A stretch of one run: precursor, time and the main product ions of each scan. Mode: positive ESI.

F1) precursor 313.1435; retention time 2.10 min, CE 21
#mz	norm. int.
80.948	999
91.054	741
82.945	610
299.064	478
53.058	393
132.091	358
245.151	351

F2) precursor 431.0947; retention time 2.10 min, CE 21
#mz	norm. int.
431.095	999
274.099	199
98.984	47
181.065	31
273.092	27
257.096	19
361.025	16
65.961	14
240.996	14
101.966	13
402.944	13

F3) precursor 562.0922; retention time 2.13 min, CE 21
#mz	norm. int.
502.450	999
268.819	916
77.006	881
124.920	855

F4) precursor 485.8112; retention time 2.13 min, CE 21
#mz	norm. int.
452.981	999
425.952	639
470.990	607
206.246	464
84.979	425
187.094	417
453.984	413
248.828	404
202.088	402
91.105	397
410.229	384
137.998	382

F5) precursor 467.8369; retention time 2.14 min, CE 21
#mz	norm. int.
77.228	999
75.398	945
131.502	920
57.183	856
89.202	854
118.581	833
79.759	796
106.901	794
59.392	776
62.056	755

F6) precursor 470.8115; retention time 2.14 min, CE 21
#mz	norm. int.
203.086	999
424.952	173
64.095	169
291.350	131
322.041	129

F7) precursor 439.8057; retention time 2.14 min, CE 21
#mz	norm. int.
203.085	999
332.958	841
425.042	654
424.951	632
346.974	428
85.095	386
425.951	341
191.088	336
390.425	317
78.908	313
161.025	303
247.743	293
352.115	286
242.897	273

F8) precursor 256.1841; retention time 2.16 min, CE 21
#mz	norm. int.
256.184	999
194.009	145
80.948	103
88.076	32
82.945	29
198.862	22

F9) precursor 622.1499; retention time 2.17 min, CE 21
#mz	norm. int.
203.083	999
618.967	632
143.152	612
168.886	585

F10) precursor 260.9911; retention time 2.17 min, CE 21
#mz	norm. int.
203.085	999
247.047	920
228.249	704
250.944	655
122.132	641
137.938	631
136.037	568

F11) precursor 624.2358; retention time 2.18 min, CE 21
#mz	norm. int.
624.237	999
295.103	689
221.085	678
225.043	333
369.121	331
203.085	278
149.044	278
136.020	274
508.210	270
574.230	267
147.929	255
181.939	250
193.045	230

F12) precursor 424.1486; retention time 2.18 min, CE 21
#mz	norm. int.
410.935	999
308.761	812
306.765	615
80.948	603
101.029	572
384.451	568
372.338	556
366.720	555
71.032	552
306.081	546
175.096	531
171.050	519
125.158	518
111.843	482

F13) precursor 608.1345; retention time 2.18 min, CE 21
#mz	norm. int.
452.981	999
182.467	681
91.779	667
192.749	667
124.559	647
390.827	617
67.342	613
107.503	603
163.830	592

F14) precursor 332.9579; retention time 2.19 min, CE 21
#mz	norm. int.
291.002	999
275.007	807
305.018	793
276.986	612
332.959	609
303.038	240
309.012	104
293.017	98
294.997	97
256.996	81
181.919	67
258.976	64

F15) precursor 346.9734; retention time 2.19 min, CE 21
#mz	norm. int.
291.002	999
305.017	994
346.973	156
260.991	126
272.991	81
309.013	68
323.027	60
275.007	59
276.986	35

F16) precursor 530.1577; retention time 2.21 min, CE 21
#mz	norm. int.
203.085	999
498.934	299
294.220	207
214.179	167
192.798	157
156.813	153
157.809	143
357.288	138
60.081	138
179.839	132
145.897	127

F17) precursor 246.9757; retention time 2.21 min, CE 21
#mz	norm. int.
203.020	999
233.031	995
177.056	618
230.114	539

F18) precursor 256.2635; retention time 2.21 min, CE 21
#mz	norm. int.
256.263	999
194.009	40
80.948	24
82.945	8
138.906	6
198.862	6
88.076	6

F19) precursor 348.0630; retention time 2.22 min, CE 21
#mz	norm. int.
348.065	999
306.018	932
292.002	906
203.085	398
291.002	308
305.018	188
261.991	109
273.993	86
80.948	76
282.309	70
293.000	67
324.028	66
304.677	61
338.986	57

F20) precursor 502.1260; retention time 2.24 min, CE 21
#mz	norm. int.
141.659	999
69.799	991
283.479	935
94.699	929
66.564	863
199.955	862
433.160	857

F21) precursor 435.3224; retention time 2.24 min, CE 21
#mz	norm. int.
318.942	999
332.959	359
338.796	314
377.808	312
332.807	303
158.806	298
147.808	295
193.136	285
161.848	285
238.249	281
227.855	267
174.941	256

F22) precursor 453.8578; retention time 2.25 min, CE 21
#mz	norm. int.
203.085	999
346.974	575
347.973	419
363.790	238
379.999	206
379.002	203
421.968	175
126.999	170

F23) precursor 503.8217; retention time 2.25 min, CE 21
#mz	norm. int.
203.086	999
102.128	351
129.133	208
375.661	201
375.245	194
171.027	193
429.408	189
60.015	179
355.700	178
308.040	176
55.019	172
59.998	166

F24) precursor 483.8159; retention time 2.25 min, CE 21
#mz	norm. int.
59.049	999
393.017	398
216.236	370
374.460	367
450.909	361
140.884	356

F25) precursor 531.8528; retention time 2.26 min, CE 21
#mz	norm. int.
203.085	999
78.030	228
280.807	188
106.055	181
222.193	172
311.257	161

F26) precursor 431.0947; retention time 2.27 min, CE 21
#mz	norm. int.
431.094	999
274.099	177
98.984	135
210.950	63
428.863	52
223.893	49
233.176	46
61.989	42
114.059	41
80.035	40

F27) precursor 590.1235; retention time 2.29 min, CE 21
#mz	norm. int.
503.583	999
249.895	960
473.154	942
457.419	922
132.047	855
524.705	848

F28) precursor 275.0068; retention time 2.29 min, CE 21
#mz	norm. int.
145.081	999
167.054	982
269.970	911

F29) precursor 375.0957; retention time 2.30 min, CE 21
#mz	norm. int.
291.002	999
375.095	509
276.986	344
309.012	75
272.992	30
332.958	30

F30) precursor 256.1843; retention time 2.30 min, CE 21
#mz	norm. int.
256.184	999
194.009	150
80.948	63
82.945	28
88.076	22

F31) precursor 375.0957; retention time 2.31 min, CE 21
#mz	norm. int.
292.002	999
291.002	573
277.987	571
276.987	210
220.128	152
284.249	152
182.145	149
65.948	143

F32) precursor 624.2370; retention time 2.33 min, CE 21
#mz	norm. int.
203.085	999
624.237	345
295.103	228
221.085	173
225.042	163
149.045	153
564.112	143
82.893	133
102.128	115
130.141	112

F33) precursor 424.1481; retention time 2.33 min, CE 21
#mz	norm. int.
80.948	999
131.011	765
386.842	634
59.034	626
243.190	626

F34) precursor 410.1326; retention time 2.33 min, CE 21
#mz	norm. int.
80.948	999
71.020	721
118.088	671
52.997	663

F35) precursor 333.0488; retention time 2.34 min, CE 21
#mz	norm. int.
304.039	999
291.831	980
310.011	978
306.018	880
199.131	844
172.805	766
186.969	761

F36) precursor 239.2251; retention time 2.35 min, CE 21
#mz	norm. int.
102.128	999
221.117	132
193.122	111
133.085	93
87.981	89
98.114	88
142.131	84
55.939	75

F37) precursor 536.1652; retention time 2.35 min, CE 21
#mz	norm. int.
536.165	999
299.061	594
264.995	311
63.947	295
334.668	295
266.730	294
109.881	253
59.921	252

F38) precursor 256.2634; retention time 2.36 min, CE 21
#mz	norm. int.
256.263	999
194.009	36
80.948	17
198.862	7
88.076	5

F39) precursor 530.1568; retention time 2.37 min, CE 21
#mz	norm. int.
203.085	999
524.450	283
224.844	262
163.131	245
117.976	241
115.896	236
62.009	236
298.855	235
342.179	231

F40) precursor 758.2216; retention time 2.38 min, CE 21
#mz	norm. int.
758.221	999
299.062	307
359.028	183
415.037	162
281.050	127
355.069	125
429.088	120
503.108	83
149.045	77
239.096	54
221.084	54
225.043	40
341.018	37
167.055	33
484.171	28
246.172	27
436.507	24
393.747	23
475.006	22
213.900	22
522.986	21
276.129	21

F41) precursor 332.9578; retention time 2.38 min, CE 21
#mz	norm. int.
305.017	999
275.007	986
332.959	574
291.002	482
303.039	361
276.986	353
256.997	248
277.862	132
287.008	127
234.217	125

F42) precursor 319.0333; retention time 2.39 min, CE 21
#mz	norm. int.
305.018	999
319.033	855
275.007	464
276.987	115
143.963	61

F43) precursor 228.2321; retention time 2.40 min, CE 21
#mz	norm. int.
228.232	999
203.086	243
216.040	83
53.952	51
65.902	48
79.931	48
134.032	47

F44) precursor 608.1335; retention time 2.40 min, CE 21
#mz	norm. int.
125.915	999
76.214	969
97.293	961
76.625	918
96.928	867
127.465	852
197.963	831
68.785	812
66.513	808

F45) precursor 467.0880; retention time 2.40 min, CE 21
#mz	norm. int.
393.015	999
379.000	269
411.026	185
80.948	146
55.918	122
199.041	120
62.049	118
410.934	117
433.065	115
203.114	109
82.945	107
69.945	101

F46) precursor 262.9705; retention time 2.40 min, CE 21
#mz	norm. int.
262.971	999
80.998	123

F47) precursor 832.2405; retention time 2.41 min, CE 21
#mz	norm. int.
832.241	999
355.069	569
299.062	185
239.095	131
221.085	125
202.090	92
415.038	90
281.051	81
359.028	73
341.020	70
789.652	64
206.935	60
641.215	59
149.913	59
442.146	58
424.183	57
603.277	57
602.557	53

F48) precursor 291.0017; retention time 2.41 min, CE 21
#mz	norm. int.
291.002	999
276.986	606
203.085	562
260.992	170
246.975	167
249.185	165
80.948	88
92.000	87
272.931	85
193.931	78
102.139	76
53.953	75

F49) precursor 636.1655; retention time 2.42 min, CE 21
#mz	norm. int.
203.086	999
172.083	190
68.984	181
217.843	179

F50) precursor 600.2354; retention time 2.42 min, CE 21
#mz	norm. int.
546.576	999
525.238	880
119.905	860
233.055	847
115.121	826
119.095	825
154.003	819
415.058	810
583.403	780
241.902	762
117.091	747
356.891	739
69.974	713

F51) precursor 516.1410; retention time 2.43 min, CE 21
#mz	norm. int.
203.085	999
187.180	218
410.318	211
251.925	208
136.922	185

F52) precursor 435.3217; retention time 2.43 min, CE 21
#mz	norm. int.
318.943	999
82.945	718
319.242	580
122.149	559
250.876	556
361.860	550
120.115	524
337.366	492
100.011	491
172.901	471
128.989	456

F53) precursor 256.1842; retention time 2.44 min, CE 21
#mz	norm. int.
256.184	999
194.009	123
80.948	46
88.076	30

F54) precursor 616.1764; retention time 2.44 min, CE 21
#mz	norm. int.
616.176	999
117.091	194
599.438	159
175.133	101
233.175	73
557.161	55
271.822	47
518.363	45
117.110	44
174.849	42
172.976	42

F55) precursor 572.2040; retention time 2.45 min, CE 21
#mz	norm. int.
202.090	999
80.948	901
364.996	669
310.095	648
95.035	627
426.020	576
278.744	563

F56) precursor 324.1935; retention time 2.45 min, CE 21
#mz	norm. int.
203.086	999
257.554	215
95.191	211
198.848	197
123.475	191
54.413	181
66.063	179

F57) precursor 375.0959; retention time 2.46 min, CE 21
#mz	norm. int.
291.002	999
375.096	516
276.986	352
203.086	116
309.012	82
272.992	36
294.996	31

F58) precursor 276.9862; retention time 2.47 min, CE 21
#mz	norm. int.
276.986	999
262.971	393
235.169	308
221.117	166
202.788	161
193.905	156
64.887	148

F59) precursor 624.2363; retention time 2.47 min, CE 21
#mz	norm. int.
203.085	999
624.234	469
295.103	444
221.085	401
239.094	368
399.671	220
117.064	220
447.423	218
80.948	214
459.398	212
298.047	194

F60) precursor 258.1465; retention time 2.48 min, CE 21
#mz	norm. int.
80.948	999
141.064	902
167.957	775
226.088	724

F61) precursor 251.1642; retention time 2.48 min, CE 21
#mz	norm. int.
251.164	999
203.086	741
80.948	605
98.984	291
82.945	163
223.076	124
168.213	108
215.102	105
94.087	103

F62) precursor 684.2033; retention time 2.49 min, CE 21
#mz	norm. int.
684.203	999
429.089	438
359.028	340
355.070	218
341.018	112
73.047	91
239.095	80
221.084	77
149.045	69
281.050	48
225.043	44
418.994	38
295.103	37
400.986	34
392.268	33
110.960	31
170.811	30

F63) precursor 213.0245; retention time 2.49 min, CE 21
#mz	norm. int.
201.025	999
203.086	332
183.014	154
213.025	95
171.014	91
204.867	58
158.845	47
190.080	45

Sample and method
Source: Homo sapiens; human cytomegalovirus
MS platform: Thermo Orbitrap Exploris 240
Run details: strain: primary human foreskin fibroblasts (HFF); method: positive mode, reversed phase C18; treatment: HCMV infection with vehicle (water); material: cultured primary fibroblast cells; time: 72 hours post infection; sample source: Primary human fibroblast cells (HFF)
Title: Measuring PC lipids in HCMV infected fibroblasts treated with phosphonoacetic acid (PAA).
